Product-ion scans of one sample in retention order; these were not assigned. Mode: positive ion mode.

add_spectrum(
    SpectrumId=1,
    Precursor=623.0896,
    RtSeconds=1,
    mz=np.array([623.0900, 540.0564, 478.0343, 558.0687, 476.0379, 394.0081, 456.0314, 416.0115, 331.9849, 414.0162, 541.0598, 351.9941, 289.9684, 458.0269]),
    intensity=np.array([1000, 825, 315, 272, 207, 198, 173, 131, 120, 116, 102, 72, 57, 52])
)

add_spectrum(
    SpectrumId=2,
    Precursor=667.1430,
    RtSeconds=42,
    mz=np.array([622.0861, 623.1022, 213.0360, 286.8816, 622.1772, 522.7263, 340.8893, 112.0634, 533.7866, 662.6465, 435.9408, 211.1613, 280.0659, 540.0776]),
    intensity=np.array([1000, 109, 103, 74, 63, 62, 59, 57, 57, 57, 53, 50, 50, 48])
)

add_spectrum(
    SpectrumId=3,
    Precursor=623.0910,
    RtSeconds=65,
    mz=np.array([623.0889, 540.0555, 478.0324, 558.0673, 394.0087, 476.0342, 456.0318, 414.0195, 416.0107, 541.0547, 331.9841, 351.9921, 287.9720, 333.9799]),
    intensity=np.array([1000, 923, 340, 274, 247, 229, 181, 152, 106, 103, 96, 90, 69, 58])
)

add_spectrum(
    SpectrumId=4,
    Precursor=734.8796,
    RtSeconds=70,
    mz=np.array([242.9474, 258.9242, 122.9345, 226.9722, 378.9373, 190.9294, 394.9110, 174.9541, 260.9207, 106.9605, 274.9015, 124.9342, 244.9460, 326.9159]),
    intensity=np.array([1000, 792, 327, 198, 191, 168, 136, 128, 111, 98, 84, 71, 68, 67])
)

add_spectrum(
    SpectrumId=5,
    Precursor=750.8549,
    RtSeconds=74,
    mz=np.array([258.9232, 242.9479, 122.9351, 190.9295, 274.8974, 394.9127, 260.9205, 378.9344, 326.9167, 226.9718, 106.9604, 174.9546, 462.9025, 410.8864]),
    intensity=np.array([1000, 552, 480, 296, 276, 217, 188, 141, 101, 93, 90, 88, 82, 79])
)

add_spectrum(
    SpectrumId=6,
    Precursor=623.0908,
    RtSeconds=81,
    mz=np.array([623.0892, 540.0554, 558.0686, 394.0080, 478.0321, 476.0356, 456.0281, 541.0600, 416.0121, 331.9817, 414.0102, 269.9635, 351.9916, 333.9775]),
    intensity=np.array([1000, 843, 313, 302, 288, 199, 197, 149, 136, 122, 86, 70, 68, 62])
)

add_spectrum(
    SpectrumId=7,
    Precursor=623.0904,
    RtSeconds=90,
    mz=np.array([623.0905, 540.0570, 478.0352, 558.0676, 476.0397, 394.0086, 456.0289, 541.0591, 416.0115, 414.0168, 331.9830, 289.9697, 351.9942, 458.0264]),
    intensity=np.array([1000, 822, 342, 250, 202, 174, 128, 112, 107, 95, 79, 55, 53, 51])
)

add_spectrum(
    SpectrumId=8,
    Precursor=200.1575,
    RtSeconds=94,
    mz=np.array([99.0655, 183.1283, 128.0702, 155.1337, 127.0608, 112.0864, 138.1044, 113.0454, 184.1329, 156.1360, 175.1313, 130.0632, 115.0605, 154.0744]),
    intensity=np.array([1000, 671, 393, 248, 200, 194, 143, 97, 85, 67, 58, 51, 48, 47])
)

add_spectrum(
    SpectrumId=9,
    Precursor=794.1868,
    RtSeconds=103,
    mz=np.array([173.1077, 622.0878, 116.0812, 623.0897, 174.1124, 127.0963]),
    intensity=np.array([1000, 473, 305, 104, 53, 39])
)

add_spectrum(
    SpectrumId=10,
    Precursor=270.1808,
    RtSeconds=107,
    mz=np.array([211.1266, 270.1794, 210.1430, 183.1308, 141.0776, 165.1169, 212.1304, 184.1329, 98.0688, 110.0789, 115.0935, 225.1813, 240.1406, 165.0920]),
    intensity=np.array([1000, 409, 383, 187, 185, 178, 145, 82, 75, 58, 55, 36, 36, 35])
)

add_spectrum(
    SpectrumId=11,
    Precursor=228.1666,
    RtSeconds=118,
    mz=np.array([169.1115, 141.1155, 98.0686, 170.1165, 228.1649, 141.0785, 211.1386, 99.0625, 142.1172, 112.0597, 127.0592, 99.0797, 96.0879, 183.1359]),
    intensity=np.array([1000, 622, 247, 128, 126, 89, 60, 57, 56, 53, 32, 28, 26, 26])
)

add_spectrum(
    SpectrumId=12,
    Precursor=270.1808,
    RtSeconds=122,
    mz=np.array([211.1276, 210.1430, 270.1821, 183.1294, 165.1161, 212.1295, 141.0788, 236.1271, 164.1344, 182.1455, 98.0664, 166.1200, 184.1315, 120.0922]),
    intensity=np.array([1000, 367, 316, 277, 197, 148, 86, 71, 71, 50, 49, 42, 30, 29])
)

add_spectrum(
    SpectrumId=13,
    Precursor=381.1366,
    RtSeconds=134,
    mz=np.array([219.0663, 381.1316, 286.1801, 269.1536, 220.0695, 319.1262, 213.1200, 232.0935, 178.1105, 190.0737, 226.1400, 206.0016, 115.0957, 136.1019]),
    intensity=np.array([1000, 957, 150, 114, 108, 101, 84, 73, 72, 72, 70, 69, 67, 67])
)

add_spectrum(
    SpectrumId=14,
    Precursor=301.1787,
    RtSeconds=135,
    mz=np.array([127.0980, 155.0955, 169.1113, 141.1143, 244.1477, 203.1217, 245.1569, 128.1020, 198.1387, 128.0841, 226.1372, 138.0617, 195.1326, 129.1144]),
    intensity=np.array([1000, 675, 216, 215, 176, 148, 117, 109, 68, 62, 62, 48, 46, 44])
)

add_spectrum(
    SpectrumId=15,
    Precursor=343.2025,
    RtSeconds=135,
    mz=np.array([343.2066, 209.1121, 181.1148, 286.1765, 223.1378, 127.0973, 251.1380, 215.1311, 154.0777, 210.1142, 189.1076, 129.0808, 139.0643, 206.1177]),
    intensity=np.array([1000, 835, 378, 333, 201, 196, 179, 157, 150, 136, 135, 129, 124, 116])
)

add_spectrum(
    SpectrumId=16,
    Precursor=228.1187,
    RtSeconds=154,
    mz=np.array([141.0772, 211.0914, 169.0758, 212.9730, 142.0817, 202.9843, 140.0509, 132.9512, 149.0679, 138.1033, 166.9643, 115.0991, 130.9322, 167.1033]),
    intensity=np.array([1000, 327, 261, 184, 133, 123, 104, 102, 94, 75, 71, 68, 62, 62])
)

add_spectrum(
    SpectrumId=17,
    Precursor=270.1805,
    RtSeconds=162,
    mz=np.array([211.1262, 212.1303, 270.1799, 165.1165, 183.1286, 141.0782, 110.0790, 210.1401, 228.1567, 136.0889]),
    intensity=np.array([1000, 117, 115, 101, 84, 75, 36, 24, 22, 20])
)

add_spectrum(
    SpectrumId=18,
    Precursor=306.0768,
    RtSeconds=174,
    mz=np.array([112.0609, 183.1290, 95.0315, 178.0788, 201.1501, 179.0816, 162.0788, 159.1358, 173.1100, 229.1147, 244.0934, 166.0782, 96.0541, 208.1003]),
    intensity=np.array([1000, 177, 128, 127, 91, 72, 62, 57, 55, 54, 54, 53, 51, 51])
)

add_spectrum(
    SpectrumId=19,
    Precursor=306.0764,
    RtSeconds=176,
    mz=np.array([112.0610, 183.1304, 98.9938, 178.0778, 113.0619, 95.0350, 110.1038, 224.9924, 159.1239, 175.0969, 112.0024, 156.1156, 165.0964, 180.2083]),
    intensity=np.array([1000, 172, 144, 125, 122, 112, 86, 74, 73, 72, 69, 67, 67, 64])
)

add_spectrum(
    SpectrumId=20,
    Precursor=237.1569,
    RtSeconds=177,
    mz=np.array([110.0807, 164.1334, 237.1572, 166.0801, 209.1544, 111.0834, 235.1384, 165.1322, 138.0767, 192.1296, 154.9594, 100.0840, 139.0965, 130.0629]),
    intensity=np.array([1000, 245, 212, 198, 140, 104, 86, 79, 69, 56, 55, 48, 48, 47])
)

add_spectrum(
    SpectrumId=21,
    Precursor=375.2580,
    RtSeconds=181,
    mz=np.array([201.1401, 237.1562, 129.1128, 130.0989, 147.1264, 178.0651, 260.2238, 180.0870, 220.1261, 261.2202, 227.0850, 173.0704, 230.1659, 231.1730]),
    intensity=np.array([1000, 416, 287, 264, 251, 219, 211, 143, 137, 119, 111, 109, 107, 107])
)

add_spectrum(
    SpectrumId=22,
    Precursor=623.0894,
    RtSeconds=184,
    mz=np.array([623.0895, 540.0560, 478.0330, 558.0676, 394.0082, 476.0370, 456.0301, 414.0149, 416.0119, 331.9840, 541.0592, 351.9945, 289.9708, 458.0242]),
    intensity=np.array([1000, 974, 356, 341, 237, 231, 209, 161, 154, 148, 124, 101, 83, 64])
)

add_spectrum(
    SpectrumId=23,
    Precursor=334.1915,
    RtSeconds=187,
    mz=np.array([159.1287, 148.0766, 247.1525, 114.1023, 149.0714, 187.1223, 157.1176, 130.0641, 157.0802, 129.1167, 102.0538, 120.0802, 182.0604, 253.1437]),
    intensity=np.array([1000, 179, 160, 113, 74, 71, 66, 61, 60, 57, 53, 53, 53, 53])
)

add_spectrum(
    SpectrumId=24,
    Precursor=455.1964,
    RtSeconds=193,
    mz=np.array([112.0597, 339.1611, 339.9302, 375.2220, 113.0603, 226.1868, 359.1756, 369.2349, 165.0136, 330.1784, 271.1256, 307.0033, 138.0762, 242.1602]),
    intensity=np.array([1000, 123, 100, 98, 91, 86, 78, 75, 74, 73, 72, 70, 69, 69])
)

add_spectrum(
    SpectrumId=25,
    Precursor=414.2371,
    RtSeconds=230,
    mz=np.array([189.1043, 286.1673, 197.1299, 206.1082, 260.0271, 182.1432, 190.1170, 183.1177, 226.1376, 173.1076, 113.1095, 116.9981, 209.1036, 258.1464]),
    intensity=np.array([1000, 437, 121, 85, 81, 81, 81, 76, 74, 73, 73, 71, 71, 68])
)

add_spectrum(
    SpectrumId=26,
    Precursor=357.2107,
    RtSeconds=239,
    mz=np.array([187.1256, 155.0951, 244.1529, 127.0972, 143.0939, 357.2116, 171.0912, 188.1312, 286.1800, 105.0384, 231.1341, 240.1565, 209.1143, 172.0921]),
    intensity=np.array([1000, 365, 327, 180, 171, 119, 100, 89, 84, 67, 67, 59, 52, 49])
)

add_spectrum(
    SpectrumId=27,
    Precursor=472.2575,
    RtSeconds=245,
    mz=np.array([472.2592, 187.1213, 209.1110, 205.1031, 206.1155, 343.1998, 268.1663, 102.0665, 308.1669, 325.2029, 210.1123, 252.1102, 95.0675, 226.1453]),
    intensity=np.array([1000, 160, 134, 127, 107, 105, 102, 91, 84, 80, 80, 72, 70, 69])
)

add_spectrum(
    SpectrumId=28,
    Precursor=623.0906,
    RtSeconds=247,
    mz=np.array([623.0899, 540.0554, 478.0336, 558.0692, 394.0061, 476.0359, 456.0298, 331.9839, 414.0148, 416.0118, 541.0603, 351.9926, 289.9692, 458.0280]),
    intensity=np.array([1000, 876, 375, 302, 214, 208, 157, 144, 132, 129, 99, 80, 64, 54])
)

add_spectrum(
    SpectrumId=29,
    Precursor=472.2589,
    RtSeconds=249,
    mz=np.array([472.2585, 343.2056, 205.1021, 209.1087, 187.0883, 308.1622, 251.1352, 240.1719, 268.1641, 148.0704, 226.1440, 115.0991, 152.0932, 112.0971]),
    intensity=np.array([1000, 366, 227, 171, 144, 136, 135, 116, 114, 97, 74, 71, 69, 63])
)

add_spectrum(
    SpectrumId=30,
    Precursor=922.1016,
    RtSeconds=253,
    mz=np.array([922.0934, 430.9008, 350.9294, 196.9788, 448.9120, 325.1404, 283.6893, 631.1457, 99.0078, 218.9635, 271.0971, 294.9579, 382.6632, 385.2503]),
    intensity=np.array([1000, 336, 201, 94, 70, 61, 49, 47, 46, 44, 43, 42, 41, 39])
)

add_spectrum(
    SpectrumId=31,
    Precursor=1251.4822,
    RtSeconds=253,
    mz=np.array([325.1416, 487.2137, 326.1418, 196.9737, 467.8565, 392.9607, 289.1115, 294.9665, 649.2827, 163.0717, 218.9665, 127.0483, 566.8436, 664.8431]),
    intensity=np.array([1000, 264, 165, 152, 127, 120, 112, 103, 98, 97, 93, 91, 89, 86])
)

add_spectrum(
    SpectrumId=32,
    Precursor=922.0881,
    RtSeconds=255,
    mz=np.array([922.0958, 430.9019, 350.9280, 196.9847, 325.1440, 528.8798, 163.0806, 98.9968, 240.9552, 234.9389, 368.9459, 332.9184, 344.1372, 387.1782]),
    intensity=np.array([1000, 416, 308, 156, 135, 76, 69, 67, 58, 56, 55, 52, 40, 39])
)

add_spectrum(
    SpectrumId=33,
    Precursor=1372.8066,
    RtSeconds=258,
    mz=np.array([294.9656, 196.9810, 490.9370, 392.9497, 588.9207, 686.9155, 784.8904, 492.9407, 214.0101, 394.9669, 296.9665, 882.8847, 393.9510, 692.0646]),
    intensity=np.array([1000, 900, 899, 820, 658, 297, 153, 45, 45, 41, 40, 39, 39, 37])
)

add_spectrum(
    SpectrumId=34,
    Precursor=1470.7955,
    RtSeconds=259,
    mz=np.array([196.9796, 294.9661, 392.9527, 490.9372, 588.9218, 686.9131, 784.8967, 882.8745, 980.8648, 301.1512, 1078.8367, 98.9918, 394.9561, 1372.7950]),
    intensity=np.array([1000, 986, 951, 819, 595, 359, 273, 163, 100, 55, 50, 50, 49, 45])
)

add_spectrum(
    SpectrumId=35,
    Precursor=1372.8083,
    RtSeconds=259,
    mz=np.array([392.9513, 294.9637, 490.9340, 196.9796, 588.9244, 686.9058, 784.8906, 882.9171, 590.9129, 492.9260, 392.8873, 591.3559, 311.9843, 491.9378]),
    intensity=np.array([1000, 915, 747, 723, 436, 192, 118, 56, 35, 35, 33, 31, 31, 31])
)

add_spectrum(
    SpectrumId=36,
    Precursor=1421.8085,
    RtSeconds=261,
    mz=np.array([196.9794, 294.9649, 392.9489, 490.9398, 588.9222, 686.9098, 784.8987, 882.8849, 980.8552, 641.8450, 1078.8698, 739.8292, 492.9396, 301.1667]),
    intensity=np.array([1000, 895, 658, 517, 314, 313, 248, 143, 71, 66, 52, 48, 43, 40])
)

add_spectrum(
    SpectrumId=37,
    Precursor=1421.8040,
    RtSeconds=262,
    mz=np.array([196.9788, 294.9663, 392.9488, 588.9216, 490.9407, 686.9049, 784.8909, 98.9952, 1078.8527, 882.8791, 980.8726, 590.9310, 641.8546, 1176.8378]),
    intensity=np.array([1000, 778, 773, 445, 430, 308, 169, 118, 103, 102, 82, 52, 42, 36])
)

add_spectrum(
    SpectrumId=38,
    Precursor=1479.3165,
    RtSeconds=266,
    mz=np.array([196.9782, 392.9467, 294.9623, 490.9461, 588.9315, 507.9650, 512.9198, 414.9295, 899.9107, 98.9919, 784.8981, 605.9501, 610.9076, 882.8871]),
    intensity=np.array([1000, 755, 367, 305, 193, 179, 166, 153, 115, 113, 104, 92, 85, 75])
)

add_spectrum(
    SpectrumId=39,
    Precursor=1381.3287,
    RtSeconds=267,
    mz=np.array([196.9779, 392.9543, 294.9675, 490.9362, 801.9207, 686.8994, 703.9238, 409.9850, 605.9503, 507.9614, 414.9359, 784.8774, 588.9262, 610.9060]),
    intensity=np.array([1000, 664, 582, 375, 214, 196, 164, 153, 135, 125, 121, 109, 109, 107])
)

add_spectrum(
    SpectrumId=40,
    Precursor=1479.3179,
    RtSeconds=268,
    mz=np.array([196.9789, 294.9642, 392.9510, 490.9363, 588.9296, 507.9592, 708.8837, 686.9149, 801.9292, 997.8928, 703.9288, 899.9051, 381.0874, 784.9075]),
    intensity=np.array([1000, 718, 333, 192, 141, 119, 96, 93, 75, 74, 70, 68, 67, 67])
)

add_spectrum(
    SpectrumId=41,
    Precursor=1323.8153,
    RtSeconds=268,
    mz=np.array([196.9787, 294.9635, 392.9511, 588.9208, 490.9360, 784.9116, 641.8485, 390.1782, 686.8962, 543.0079, 980.8557, 355.1993, 684.1403, 485.3709]),
    intensity=np.array([1000, 724, 483, 349, 314, 146, 116, 91, 73, 69, 65, 65, 62, 56])
)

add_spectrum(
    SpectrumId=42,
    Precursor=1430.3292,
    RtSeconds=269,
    mz=np.array([294.9690, 196.9783, 392.9482, 490.9407, 588.9203, 904.8694, 98.9953, 605.9493, 686.9224, 414.9365, 997.9058, 710.8873, 801.9093, 980.8616]),
    intensity=np.array([1000, 933, 428, 325, 237, 148, 139, 117, 107, 107, 105, 80, 77, 77])
)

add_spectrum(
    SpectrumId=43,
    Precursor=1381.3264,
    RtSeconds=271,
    mz=np.array([196.9783, 294.9633, 490.9369, 392.9525, 686.8976, 311.9944, 507.9585, 214.0082, 904.8528, 588.9261, 497.9242, 647.6022, 414.9424, 786.8740]),
    intensity=np.array([1000, 712, 374, 320, 254, 206, 176, 165, 120, 111, 107, 99, 79, 78])
)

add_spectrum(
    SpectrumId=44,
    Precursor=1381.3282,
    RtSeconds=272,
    mz=np.array([196.9787, 294.9661, 490.9358, 392.9526, 703.9244, 610.9082, 686.9288, 311.9885, 588.9207, 882.8928, 899.8964, 806.8700, 479.0645, 116.0312]),
    intensity=np.array([1000, 881, 272, 221, 188, 142, 116, 105, 105, 104, 97, 93, 88, 84])
)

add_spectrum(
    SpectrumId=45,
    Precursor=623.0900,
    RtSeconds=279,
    mz=np.array([623.0894, 540.0559, 478.0339, 558.0687, 476.0361, 394.0072, 456.0292, 414.0161, 416.0114, 541.0589, 331.9854, 351.9944, 353.9891, 289.9690]),
    intensity=np.array([1000, 891, 342, 288, 232, 220, 188, 139, 128, 125, 113, 81, 62, 61])
)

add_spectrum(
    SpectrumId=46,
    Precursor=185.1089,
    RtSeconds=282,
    mz=np.array([185.1091, 114.0654, 170.0858, 139.0976, 157.1118, 111.1008, 138.1346, 140.0789, 119.0704, 156.0422, 125.0980, 168.0820, 95.0932, 98.0175]),
    intensity=np.array([1000, 177, 141, 103, 97, 75, 63, 61, 61, 59, 52, 47, 47, 45])
)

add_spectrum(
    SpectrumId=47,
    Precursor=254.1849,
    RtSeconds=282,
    mz=np.array([195.1298, 167.1347, 194.1460, 254.1814, 125.0801, 196.1332, 166.1494, 168.1323, 153.0843, 176.1431, 220.1255, 221.1346, 168.1484, 122.1091]),
    intensity=np.array([1000, 576, 314, 267, 143, 93, 57, 49, 49, 46, 44, 43, 41, 38])
)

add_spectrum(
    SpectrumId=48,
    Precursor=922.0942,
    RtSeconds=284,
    mz=np.array([922.0950, 430.9016, 350.9250, 325.1447, 416.8994, 234.9370, 445.8726, 287.2024, 528.8845, 432.8989, 533.8710, 332.9215, 632.1678, 98.9951]),
    intensity=np.array([1000, 292, 161, 82, 66, 61, 44, 40, 37, 36, 31, 30, 30, 29])
)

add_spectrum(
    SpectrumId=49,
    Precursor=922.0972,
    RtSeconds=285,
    mz=np.array([922.0947, 430.9027, 445.8663, 350.9281, 98.9895, 325.1373, 332.9135, 416.9039, 163.0734, 723.3763, 350.8813, 334.2427, 263.0789, 339.0688]),
    intensity=np.array([1000, 292, 155, 150, 71, 59, 57, 43, 36, 35, 34, 33, 31, 27])
)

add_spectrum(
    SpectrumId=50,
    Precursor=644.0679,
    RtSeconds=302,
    mz=np.array([365.8931, 347.8790, 285.9212, 350.9169, 249.8943, 267.9046, 350.8885, 270.9085, 445.8677, 288.9356, 644.0659, 268.9014, 384.0132, 359.8892]),
    intensity=np.array([1000, 517, 371, 239, 154, 134, 122, 115, 113, 93, 85, 84, 84, 79])
)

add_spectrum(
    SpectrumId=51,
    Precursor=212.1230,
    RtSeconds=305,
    mz=np.array([125.0815, 153.0791, 195.0978, 126.0856, 116.0420, 138.1377, 130.9409, 167.1238, 188.9469, 195.9535, 127.1701, 164.0845, 186.9447, 203.9541]),
    intensity=np.array([1000, 306, 110, 90, 49, 42, 38, 37, 35, 35, 35, 34, 32, 30])
)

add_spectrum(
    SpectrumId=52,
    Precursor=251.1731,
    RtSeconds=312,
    mz=np.array([110.0815, 178.1483, 251.1738, 190.1489, 223.1733, 95.0674, 233.1612, 121.0494, 234.1382, 111.0755, 180.1675, 235.1520, 166.0842, 149.1237]),
    intensity=np.array([1000, 605, 531, 171, 109, 101, 84, 81, 76, 73, 69, 66, 65, 64])
)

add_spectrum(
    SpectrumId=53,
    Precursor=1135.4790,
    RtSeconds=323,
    mz=np.array([325.1449, 163.0751, 326.1518, 145.0619, 289.1223, 261.0569, 487.2105, 98.9941, 841.0797, 226.0887, 116.0183, 565.0776, 146.0706, 561.8968]),
    intensity=np.array([1000, 486, 403, 360, 281, 128, 119, 86, 82, 73, 72, 70, 70, 68])
)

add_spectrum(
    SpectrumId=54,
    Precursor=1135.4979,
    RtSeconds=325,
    mz=np.array([325.1438, 163.0759, 145.0618, 487.2169, 326.1408, 841.0947, 489.2250, 743.1286, 97.0375, 147.0614, 127.0526, 302.1055, 691.6328, 109.8711]),
    intensity=np.array([1000, 313, 227, 154, 88, 68, 58, 53, 52, 51, 50, 48, 44, 42])
)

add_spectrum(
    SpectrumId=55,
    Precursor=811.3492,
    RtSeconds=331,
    mz=np.array([145.0624, 163.0774, 325.1430, 127.0507, 164.0812, 325.0807, 181.0854, 283.0388, 454.2069, 523.0159, 516.9700, 715.4310, 462.8971, 139.0517]),
    intensity=np.array([1000, 731, 411, 242, 158, 142, 108, 103, 96, 71, 66, 65, 64, 63])
)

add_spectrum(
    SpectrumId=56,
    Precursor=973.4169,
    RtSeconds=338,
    mz=np.array([325.1410, 145.0636, 163.0745, 146.0625, 326.1477, 112.0603, 127.0490, 191.0716, 155.0840, 341.2178, 133.0467, 271.0997, 97.0437, 577.9921]),
    intensity=np.array([1000, 666, 576, 142, 124, 110, 96, 95, 81, 68, 68, 68, 65, 65])
)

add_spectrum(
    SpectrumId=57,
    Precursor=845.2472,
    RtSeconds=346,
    mz=np.array([261.0615, 325.1438, 145.0637, 163.0754, 225.0379, 98.9931, 127.0515, 289.1208, 326.1453, 262.0607, 423.1246, 164.0774, 226.0414, 189.0297]),
    intensity=np.array([1000, 557, 550, 506, 257, 222, 204, 126, 122, 92, 78, 77, 67, 39])
)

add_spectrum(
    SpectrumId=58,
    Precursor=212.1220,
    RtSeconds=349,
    mz=np.array([125.0816, 195.0949, 196.0952, 126.0852, 158.1100, 98.0692, 184.9746, 154.0791, 166.9573, 112.0618, 141.0606, 154.9549, 202.9836, 95.0947]),
    intensity=np.array([1000, 597, 109, 90, 74, 68, 64, 59, 55, 40, 39, 38, 36, 36])
)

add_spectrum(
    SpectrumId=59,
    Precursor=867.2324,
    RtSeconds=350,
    mz=np.array([347.1285, 445.1150, 348.1329, 349.1345, 446.1119, 325.1375, 261.0547]),
    intensity=np.array([1000, 264, 197, 39, 30, 27, 24])
)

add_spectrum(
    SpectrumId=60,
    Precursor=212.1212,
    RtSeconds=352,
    mz=np.array([125.0825, 195.0933, 153.0784, 126.0864, 166.9556, 196.1051, 186.0838, 124.1155, 177.1139, 167.1003, 204.9756, 183.1640, 148.9516, 111.0791]),
    intensity=np.array([1000, 596, 167, 147, 77, 73, 70, 68, 50, 46, 41, 39, 38, 37])
)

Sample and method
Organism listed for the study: Colostethus panamansis
MS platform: maXis
This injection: medium: R2A broth; extract: ethyl acetate; setting: ventral skin
Dataset: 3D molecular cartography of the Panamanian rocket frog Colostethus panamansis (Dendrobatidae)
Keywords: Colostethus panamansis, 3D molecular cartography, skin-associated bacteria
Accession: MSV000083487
